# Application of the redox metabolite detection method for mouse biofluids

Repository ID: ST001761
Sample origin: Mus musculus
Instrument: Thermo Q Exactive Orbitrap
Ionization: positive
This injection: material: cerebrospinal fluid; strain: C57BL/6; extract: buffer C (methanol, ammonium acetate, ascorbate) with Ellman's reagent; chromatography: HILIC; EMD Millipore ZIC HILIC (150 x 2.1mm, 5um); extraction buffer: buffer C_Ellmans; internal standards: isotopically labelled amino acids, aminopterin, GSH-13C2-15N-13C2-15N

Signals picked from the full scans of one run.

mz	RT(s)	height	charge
183.162	497	1.2e5	-
276.144	498	1.1e5	-
135.101	500	4.1e5	-
205.068	504	5.7e5	1
135.101	506	4.0e5	-
230.006	512	1.4e5	-
74.096	513	5.2e6	-
263.073	513	4.2e5	-
120.065	513	4.0e5	-
219.097	515	2.6e5	1
255.008	516	1.5e5	-
214.032	518	1.7e6	1
248.016	518	1.1e5	-
74.096	519	6.4e6	-
332.094	519	4.6e5	1
310.112	519	4.4e5	1
274.091	519	1.9e5	1
292.102	519	1.6e5	-
123.040	521	1.8e5	-
97.991	522	1.1e5	-
135.101	524	5.0e5	-
307.025	524	4.2e5	1
211.019	524	1.3e5	-
441.162	525	5.5e7	1
120.065	525	1.2e6	-
294.108	525	3.7e5	1
414.005	525	3.6e5	-
75.100	525	3.5e5	-
418.960	525	2.6e5	-
463.144	525	2.4e5	1
175.072	525	2.3e5	1
391.101	525	2.0e5	-
312.120	525	1.9e5	1
74.060	525	1.2e5	-
187.070	525	1.1e5	-
133.080	527	5.1e5	-
106.086	527	1.3e5	-
302.070	527	1.2e5	-
572.232	527	1.2e5	-
74.096	530	7.4e6	1
132.071	530	1.2e5	-
165.088	531	1.1e7	-
156.077	531	6.1e6	1
118.079	531	1.4e6	-
125.076	531	7.0e5	-
164.084	531	5.0e5	-
221.003	531	4.9e5	-
110.071	531	3.0e5	-
102.128	531	2.8e5	-
164.091	531	2.2e5	-
209.077	531	2.1e5	-
379.071	531	1.4e5	-
232.042	533	3.9e6	1
219.995	533	6.3e5	-
104.070	533	5.4e5	-
302.994	533	2.9e5	-
132.072	533	2.1e5	-
191.066	533	2.0e5	-
114.066	533	1.8e5	-
403.043	533	1.1e5	-
114.091	534	6.2e5	-
387.069	536	1.1e6	1
230.027	536	5.3e5	-
234.077	536	4.3e5	-
244.079	536	3.3e5	-
382.114	536	2.6e5	-
298.039	536	2.1e5	-
281.029	536	1.5e5	-
396.027	536	1.5e5	-
416.060	536	1.4e5	-
173.055	536	1.3e5	-
132.077	537	3.1e7	1
203.052	537	4.4e6	1
90.055	537	1.3e6	1
386.073	537	3.1e5	-
133.074	537	3.0e5	-
233.026	537	2.5e5	-
146.980	537	2.0e5	-
94.062	540	3.0e5	-
351.055	540	1.2e5	-
129.018	542	1.3e6	-
192.050	542	1.2e6	1
174.040	542	8.4e5	-
258.109	542	7.6e5	1
199.031	542	1.5e5	-
156.029	542	1.2e5	-
336.089	543	5.4e5	1
333.086	543	2.7e5	1
199.021	545	2.4e7	1
383.038	545	1.0e7	1
382.042	545	2.5e6	-
148.060	545	2.2e6	1
375.052	545	1.2e6	1
373.037	545	8.1e5	1
399.012	545	6.3e5	-
418.961	545	5.1e5	-
368.082	545	5.0e5	1
743.089	545	4.8e5	1
214.995	545	4.6e5	-
144.982	545	4.5e5	-
